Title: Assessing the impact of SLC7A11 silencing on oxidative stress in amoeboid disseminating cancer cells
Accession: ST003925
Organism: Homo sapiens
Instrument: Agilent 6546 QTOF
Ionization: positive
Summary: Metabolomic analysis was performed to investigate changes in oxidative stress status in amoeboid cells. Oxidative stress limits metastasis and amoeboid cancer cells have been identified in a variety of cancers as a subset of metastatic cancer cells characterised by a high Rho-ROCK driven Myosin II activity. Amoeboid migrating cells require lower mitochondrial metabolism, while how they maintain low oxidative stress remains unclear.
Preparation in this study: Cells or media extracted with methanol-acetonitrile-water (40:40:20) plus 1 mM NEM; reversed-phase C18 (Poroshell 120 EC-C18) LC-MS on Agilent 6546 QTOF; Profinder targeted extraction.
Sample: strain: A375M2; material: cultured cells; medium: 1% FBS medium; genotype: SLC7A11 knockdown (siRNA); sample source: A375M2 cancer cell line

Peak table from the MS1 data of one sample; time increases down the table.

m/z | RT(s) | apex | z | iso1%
1078.963 | 766 | 7.4e3 | - | -
1188.556 | 766 | 7.2e3 | 2 | 85
1022.242 | 766 | 7.2e3 | - | -
1082.965 | 766 | 7.1e3 | - | -
1078.876 | 766 | 6.9e3 | - | -
1277.513 | 766 | 6.8e3 | - | -
1188.852 | 766 | 6.7e3 | - | -
1082.686 | 766 | 6.5e3 | - | -
1078.695 | 766 | 6.1e3 | - | -
1188.455 | 766 | 6.0e3 | 2 | 103
1193.252 | 766 | 5.9e3 | - | -
1076.971 | 766 | 5.8e3 | - | -
1082.417 | 766 | 5.7e3 | - | -
1080.701 | 766 | 5.7e3 | - | -
1318.510 | 766 | 5.7e3 | - | -
1188.872 | 766 | 5.5e3 | - | -
940.853 | 766 | 5.4e3 | - | -
1293.173 | 766 | 5.4e3 | - | -
1136.262 | 767 | 1.3e4 | - | -
1186.456 | 767 | 8.5e3 | - | -
1022.339 | 767 | 8.1e3 | - | -
1186.358 | 767 | 7.6e3 | - | -
1186.652 | 767 | 7.3e3 | - | -
1188.665 | 767 | 6.9e3 | - | -
1277.687 | 767 | 6.9e3 | - | -
1138.581 | 767 | 6.8e3 | - | -
1035.232 | 767 | 6.6e3 | - | -
1138.487 | 767 | 5.4e3 | - | -
1189.149 | 767 | 5.1e3 | - | -
1035.148 | 767 | 5.1e3 | - | -
351.094 | 768 | 2.1e4 | - | -
1184.556 | 768 | 7.4e3 | - | -
1040.135 | 768 | 5.3e3 | - | -
1190.348 | 768 | 4.9e3 | 2 | 145
1022.435 | 769 | 1.4e4 | - | -
306.178 | 770 | 2.0e4 | - | -
1299.909 | 770 | 7.6e3 | - | -
1140.705 | 770 | 7.1e3 | - | -
235.141 | 770 | 6.7e3 | - | -
328.159 | 771 | 1.9e4 | - | -
257.123 | 771 | 1.3e4 | - | -
280.133 | 771 | 8.1e3 | - | -
1299.926 | 771 | 5.2e3 | - | -
1136.385 | 771 | 5.1e3 | - | -
296.157 | 772 | 1.2e4 | - | -
1277.917 | 772 | 1.0e4 | - | -
283.112 | 772 | 6.8e3 | - | -
610.804 | 772 | 6.6e3 | - | -
1299.673 | 772 | 4.9e3 | - | -
318.139 | 773 | 9.8e3 | - | -
1034.938 | 773 | 5.7e3 | - | -
1035.243 | 773 | 5.1e3 | - | -
1136.251 | 774 | 1.0e4 | - | -
1136.052 | 774 | 8.7e3 | - | -
1138.708 | 774 | 6.4e3 | - | -
126.053 | 774 | 5.4e3 | - | -
102.942 | 774 | 5.0e3 | - | -
1069.536 | 776 | 1.5e4 | - | -
1221.900 | 776 | 9.1e3 | 1 | 65
1069.904 | 776 | 9.1e3 | - | -
1222.768 | 776 | 8.3e3 | - | -
1222.492 | 776 | 7.9e3 | - | -
1425.553 | 776 | 7.5e3 | 2 | 98
950.924 | 776 | 5.7e3 | - | -
1227.606 | 776 | 5.5e3 | - | -
1247.609 | 776 | 5.2e3 | - | -
1160.687 | 776 | 5.0e3 | - | -
1222.327 | 777 | 1.9e4 | - | -
1222.185 | 777 | 1.8e4 | - | -
1222.471 | 777 | 1.7e4 | - | -
1222.040 | 777 | 1.2e4 | - | -
1069.784 | 777 | 1.1e4 | - | -
1069.411 | 777 | 9.8e3 | 2 | 87
1222.749 | 777 | 9.0e3 | - | -
1426.041 | 777 | 7.8e3 | - | -
1425.715 | 777 | 7.5e3 | - | -
1070.032 | 777 | 7.0e3 | - | -
1138.596 | 777 | 6.5e3 | - | -
1222.631 | 777 | 5.6e3 | - | -
1225.604 | 777 | 5.4e3 | - | -
1426.225 | 777 | 4.9e3 | - | -
1323.517 | 777 | 4.9e3 | - | -
1222.610 | 778 | 1.2e4 | - | -
1069.663 | 778 | 1.0e4 | - | -
1425.878 | 778 | 6.5e3 | - | -
285.323 | 778 | 6.3e3 | - | -
1227.457 | 778 | 5.4e3 | - | -
295.148 | 778 | 5.3e3 | - | -
1136.599 | 778 | 5.2e3 | - | -
1074.404 | 778 | 5.2e3 | - | -
1425.729 | 778 | 5.1e3 | 3 | 143
1222.202 | 779 | 7.9e3 | - | -
1222.349 | 779 | 6.4e3 | - | -
1069.556 | 779 | 5.3e3 | - | -
1022.840 | 780 | 5.2e3 | - | -
1135.924 | 781 | 8.8e3 | - | -
1135.820 | 781 | 6.0e3 | - | -
283.112 | 781 | 5.0e3 | - | -
1022.725 | 782 | 5.4e3 | - | -
604.786 | 783 | 5.1e3 | - | -
396.889 | 783 | 5.0e3 | - | -
249.154 | 783 | 5.0e3 | - | -
1299.663 | 783 | 5.0e3 | - | -
523.174 | 785 | 8.5e3 | - | -
403.226 | 785 | 5.9e3 | - | -
372.867 | 785 | 5.1e3 | - | -
287.302 | 786 | 1.3e4 | - | -
1277.894 | 786 | 6.5e3 | - | -
1278.049 | 786 | 5.5e3 | - | -
1277.930 | 786 | 5.5e3 | - | -
356.360 | 787 | 8.4e3 | - | -
1136.141 | 787 | 8.3e3 | - | -
140.948 | 787 | 8.1e3 | - | -
1460.333 | 787 | 5.8e3 | - | -
147.079 | 788 | 1.3e4 | - | -
1022.537 | 788 | 6.3e3 | - | -
1135.935 | 790 | 5.9e3 | - | -
1136.274 | 790 | 5.2e3 | - | -
447.250 | 790 | 5.0e3 | - | -
473.213 | 792 | 5.7e3 | - | -
418.874 | 792 | 5.7e3 | - | -
346.255 | 793 | 1.2e4 | - | -
196.915 | 793 | 8.4e3 | - | -
588.819 | 793 | 6.5e3 | - | -
313.195 | 794 | 1.0e4 | - | -
1277.797 | 794 | 7.6e3 | - | -
396.894 | 794 | 5.9e3 | - | -
491.278 | 794 | 5.3e3 | - | -
389.247 | 795 | 1.5e4 | 1 | 27
374.901 | 795 | 7.5e3 | - | -
1136.155 | 796 | 6.7e3 | - | -
372.867 | 797 | 5.3e3 | - | -
1022.342 | 797 | 5.1e3 | - | -
929.761 | 797 | 5.0e3 | - | -
301.113 | 798 | 1.3e4 | - | -
386.370 | 798 | 1.3e4 | - | -
190.084 | 798 | 5.1e3 | - | -
1277.538 | 798 | 4.9e3 | - | -
626.766 | 799 | 5.0e3 | - | -
372.149 | 800 | 1.1e4 | - | -
1022.629 | 800 | 6.2e3 | - | -
524.243 | 802 | 7.6e3 | - | -
610.801 | 802 | 6.2e3 | - | -
246.239 | 803 | 8.2e3 | - | -
1022.649 | 803 | 5.8e3 | - | -
353.313 | 804 | 1.8e4 | - | -
221.187 | 804 | 7.8e3 | - | -
632.783 | 804 | 6.3e3 | - | -
440.856 | 804 | 4.9e3 | - | -
1136.484 | 804 | 4.9e3 | - | -
338.154 | 805 | 1.3e4 | - | -
1022.518 | 805 | 5.0e3 | - | -
289.119 | 806 | 1.1e4 | - | -
1022.436 | 806 | 4.9e3 | - | -
272.105 | 807 | 1.2e4 | - | -
118.945 | 807 | 4.9e3 | - | -
240.266 | 808 | 1.6e4 | - | -
226.251 | 808 | 1.5e4 | - | -
290.115 | 808 | 1.2e4 | - | -
214.926 | 808 | 1.1e4 | - | -
379.326 | 809 | 4.8e3 | - | -
340.317 | 810 | 7.6e3 | - | -
306.178 | 811 | 1.9e4 | 1 | 23
190.084 | 811 | 1.8e4 | - | -
633.330 | 811 | 1.5e4 | - | -
344.134 | 811 | 1.2e4 | - | -
296.291 | 811 | 8.9e3 | - | -
339.334 | 811 | 8.4e3 | - | -
315.175 | 811 | 8.2e3 | - | -
109.942 | 811 | 5.3e3 | - | -
1278.019 | 811 | 4.8e3 | - | -
160.041 | 815 | 1.7e4 | - | -
176.069 | 815 | 1.6e4 | - | -
198.050 | 815 | 6.1e3 | - | -
588.825 | 815 | 5.2e3 | - | -
393.206 | 815 | 4.9e3 | - | -
379.065 | 815 | 4.9e3 | - | -
301.318 | 816 | 9.8e3 | - | -
335.100 | 816 | 5.9e3 | - | -
485.165 | 818 | 2.2e4 | 1 | 26
507.148 | 818 | 7.2e3 | - | -
1136.264 | 818 | 5.3e3 | - | -
375.167 | 819 | 8.7e3 | - | -
396.884 | 819 | 4.8e3 | - | -
218.887 | 820 | 9.4e3 | - | -
320.157 | 820 | 8.8e3 | - | -
461.267 | 820 | 7.0e3 | - | -
493.011 | 820 | 6.3e3 | - | -
1022.539 | 820 | 4.9e3 | - | -
398.128 | 822 | 1.2e4 | - | -
434.841 | 822 | 1.2e4 | - | -
483.422 | 822 | 6.1e3 | - | -
118.927 | 822 | 4.9e3 | - | -
320.849 | 823 | 6.0e3 | - | -
440.857 | 824 | 5.6e3 | - | -
285.324 | 825 | 7.2e3 | - | -
311.266 | 825 | 6.2e3 | - | -
1136.041 | 826 | 6.5e3 | - | -
632.788 | 827 | 5.9e3 | - | -
503.276 | 828 | 5.7e3 | - | -
1135.917 | 828 | 5.4e3 | - | -
254.112 | 828 | 5.3e3 | - | -
226.178 | 831 | 5.8e3 | - | -
394.843 | 831 | 4.9e3 | - | -
304.297 | 832 | 7.8e3 | - | -
117.930 | 833 | 8.1e3 | - | -
1212.149 | 836 | 4.8e3 | - | -
1208.874 | 837 | 1.0e4 | - | -
424.108 | 837 | 8.7e3 | - | -
1409.844 | 837 | 6.9e3 | - | -
1211.597 | 837 | 5.3e3 | - | -
471.216 | 838 | 2.1e4 | 1 | 32
1208.444 | 838 | 1.2e4 | 1 | 38
1208.590 | 838 | 1.2e4 | - | -
1208.731 | 838 | 1.1e4 | - | -
471.180 | 838 | 1.1e4 | - | -
1208.863 | 838 | 9.8e3 | - | -
1208.312 | 838 | 8.8e3 | - | -
1211.726 | 838 | 7.0e3 | - | -
1211.882 | 838 | 6.7e3 | - | -
1212.011 | 838 | 6.5e3 | - | -
1209.157 | 838 | 6.2e3 | - | -
1409.683 | 838 | 6.0e3 | 2 | 114
1057.640 | 838 | 5.5e3 | - | -
1409.516 | 838 | 4.8e3 | 3 | 135
1209.021 | 839 | 9.7e3 | - | -
1208.298 | 839 | 8.1e3 | 1 | 65
1208.885 | 839 | 7.1e3 | - | -
1208.745 | 839 | 6.9e3 | - | -
1410.027 | 839 | 6.0e3 | - | -
1409.696 | 839 | 5.0e3 | 3 | 136
1208.894 | 840 | 4.9e3 | - | -
341.154 | 841 | 6.8e3 | - | -
420.206 | 842 | 1.2e4 | 1 | 29
186.220 | 844 | 1.5e4 | - | -
264.898 | 845 | 5.2e3 | - | -
263.123 | 846 | 1.3e4 | - | -
221.188 | 848 | 5.2e3 | - | -
394.850 | 849 | 5.7e3 | - | -
355.328 | 850 | 6.0e3 | - | -
610.803 | 850 | 5.5e3 | - | -
396.890 | 850 | 5.3e3 | - | -
447.289 | 853 | 1.8e4 | 1 | 27
295.149 | 853 | 5.3e3 | - | -
202.215 | 854 | 5.8e3 | - | -
450.807 | 855 | 7.4e3 | - | -
289.138 | 855 | 6.4e3 | - | -
239.965 | 857 | 7.0e3 | - | -
490.294 | 857 | 5.4e3 | - | -
424.108 | 860 | 1.4e4 | - | -
514.297 | 861 | 1.5e4 | 1 | 37
136.930 | 861 | 5.4e3 | - | -
267.117 | 862 | 5.3e3 | - | -
589.448 | 863 | 1.5e4 | 1 | 35
360.271 | 864 | 1.5e4 | - | -
610.805 | 864 | 5.8e3 | - | -
300.081 | 865 | 9.1e3 | - | -
282.890 | 865 | 6.0e3 | - | -
345.308 | 866 | 2.4e4 | 1 | 26
355.329 | 866 | 9.6e3 | - | -
311.189 | 866 | 5.6e3 | - | -
348.183 | 866 | 5.3e3 | - | -
467.392 | 867 | 1.3e4 | - | -
270.276 | 868 | 5.9e3 | - | -
235.128 | 868 | 5.8e3 | - | -
326.866 | 868 | 5.6e3 | - | -
381.305 | 868 | 5.2e3 | - | -
163.106 | 869 | 6.8e3 | - | -
332.596 | 870 | 6.8e3 | - | -
608.229 | 871 | 1.8e4 | 1 | 36
626.241 | 871 | 1.5e4 | 1 | 36
336.175 | 872 | 1.2e4 | - | -
588.817 | 873 | 5.7e3 | - | -
281.097 | 874 | 6.1e3 | - | -
337.195 | 875 | 1.0e4 | - | -
334.292 | 875 | 6.9e3 | - | -
299.107 | 875 | 5.9e3 | - | -
374.904 | 875 | 5.1e3 | - | -
214.926 | 876 | 1.1e4 | - | -
183.111 | 876 | 5.5e3 | - | -
226.251 | 877 | 1.0e4 | - | -
362.324 | 877 | 6.1e3 | - | -
523.176 | 878 | 1.7e4 | 1 | 32
318.298 | 878 | 6.7e3 | - | -
632.783 | 878 | 5.6e3 | - | -
326.867 | 880 | 6.7e3 | - | -
373.216 | 880 | 6.1e3 | - | -
491.126 | 881 | 8.9e3 | - | -
213.144 | 881 | 7.4e3 | - | -
126.935 | 881 | 6.3e3 | - | -
212.116 | 883 | 1.5e4 | - | -
588.822 | 883 | 6.3e3 | - | -
418.876 | 885 | 6.6e3 | - | -
119.084 | 886 | 1.6e4 | - | -
191.105 | 886 | 1.3e4 | - | -
172.168 | 887 | 7.3e3 | - | -
142.158 | 887 | 5.3e3 | - | -
339.334 | 888 | 5.2e3 | - | -
348.323 | 888 | 5.1e3 | - | -
374.902 | 889 | 5.3e3 | - | -
271.272 | 892 | 1.4e4 | - | -
355.329 | 892 | 8.4e3 | 1 | 25
279.154 | 893 | 9.8e3 | - | -
296.329 | 893 | 4.9e3 | - | -
453.207 | 894 | 7.9e3 | - | -
397.179 | 895 | 4.9e3 | - | -
257.144 | 896 | 2.0e4 | - | -
456.823 | 896 | 1.0e4 | - | -
240.230 | 896 | 8.6e3 | - | -
320.329 | 896 | 6.2e3 | - | -
377.347 | 896 | 4.8e3 | - | -
301.282 | 897 | 1.1e4 | 1 | 26
567.274 | 897 | 5.9e3 | - | -
501.385 | 898 | 4.8e3 | - | -
340.280 | 899 | 1.5e4 | - | -
240.134 | 899 | 1.2e4 | - | -
295.066 | 899 | 1.0e4 | - | -
230.246 | 899 | 9.7e3 | - | -
218.152 | 899 | 8.1e3 | - | -
539.150 | 900 | 1.2e4 | - | -
255.111 | 901 | 7.7e3 | - | -
431.195 | 902 | 7.0e3 | - | -
384.305 | 903 | 1.1e4 | 1 | 29
362.323 | 904 | 1.5e4 | 1 | 25
186.220 | 905 | 1.2e4 | - | -
285.288 | 905 | 9.2e3 | - | -
268.297 | 905 | 7.5e3 | - | -
266.282 | 905 | 6.2e3 | - | -
283.309 | 905 | 5.5e3 | - | -
238.251 | 905 | 5.3e3 | - | -
269.293 | 905 | 5.1e3 | - | -
291.233 | 905 | 4.9e3 | - | -
506.334 | 906 | 1.0e4 | 1 | 23
548.336 | 906 | 7.6e3 | 1 | 40
252.266 | 906 | 6.7e3 | - | -
326.314 | 907 | 7.7e3 | - | -
349.182 | 907 | 4.9e3 | - | -
331.247 | 908 | 2.4e4 | 1 | 28
397.340 | 908 | 1.3e4 | - | -
382.339 | 908 | 6.2e3 | - | -
343.293 | 909 | 1.4e4 | 1 | 32
240.230 | 909 | 9.0e3 | - | -
288.288 | 910 | 1.4e4 | - | -
519.145 | 910 | 7.3e3 | - | -
316.283 | 910 | 6.9e3 | - | -
365.274 | 910 | 5.6e3 | - | -
250.223 | 911 | 7.8e3 | - | -
244.261 | 913 | 7.3e3 | - | -
246.126 | 914 | 8.6e3 | - | -
323.303 | 914 | 8.1e3 | - | -
341.314 | 914 | 5.4e3 | - | -
440.858 | 915 | 6.4e3 | - | -
359.238 | 916 | 6.3e3 | - | -
339.175 | 916 | 6.1e3 | - | -
339.133 | 917 | 5.7e3 | - | -
355.329 | 917 | 5.2e3 | - | -
339.299 | 918 | 5.1e3 | - | -
353.387 | 919 | 8.2e3 | 1 | 30
373.116 | 921 | 1.6e4 | 1 | 27
250.176 | 921 | 1.5e4 | 1 | 17
110.008 | 921 | 5.7e3 | - | -
773.270 | 923 | 7.6e3 | 1 | 42
394.852 | 923 | 5.0e3 | - | -
200.236 | 924 | 1.5e4 | - | -
485.232 | 924 | 1.1e4 | 1 | 23
441.206 | 925 | 2.1e4 | 1 | 29
320.292 | 925 | 4.9e3 | - | -
244.262 | 926 | 2.5e4 | 1 | 21
414.330 | 926 | 1.4e4 | - | -
254.246 | 926 | 5.4e3 | - | -
227.124 | 927 | 2.1e4 | - | -
471.216 | 928 | 1.0e4 | - | -
353.155 | 928 | 7.1e3 | - | -
402.354 | 929 | 5.4e3 | - | -
301.073 | 931 | 1.7e4 | 1 | 23
311.304 | 931 | 7.8e3 | - | -
279.091 | 931 | 6.1e3 | - | -
320.202 | 932 | 1.5e4 | 1 | 34
616.173 | 932 | 7.9e3 | 1 | 38
435.150 | 933 | 1.2e4 | 1 | 34
263.235 | 933 | 5.9e3 | - | -
242.282 | 933 | 5.1e3 | - | -
585.400 | 934 | 2.2e4 | 1 | 41
214.926 | 934 | 9.0e3 | - | -
426.160 | 934 | 6.3e3 | - | -
332.329 | 937 | 1.0e4 | 1 | 30
475.389 | 938 | 5.7e3 | 1 | 38
431.258 | 940 | 5.5e3 | - | -
626.238 | 940 | 4.8e3 | - | -
367.133 | 943 | 7.2e3 | - | -
244.262 | 944 | 1.2e4 | - | -
258.880 | 945 | 9.1e3 | - | -
304.885 | 945 | 7.9e3 | - | -
469.199 | 947 | 4.8e3 | - | -
387.355 | 949 | 5.3e3 | 1 | 40
228.267 | 950 | 1.3e4 | 1 | 20
387.319 | 950 | 1.3e4 | 1 | 26
387.139 | 950 | 6.7e3 | - | -
295.089 | 950 | 5.6e3 | - | -
228.242 | 952 | 1.4e4 | - | -
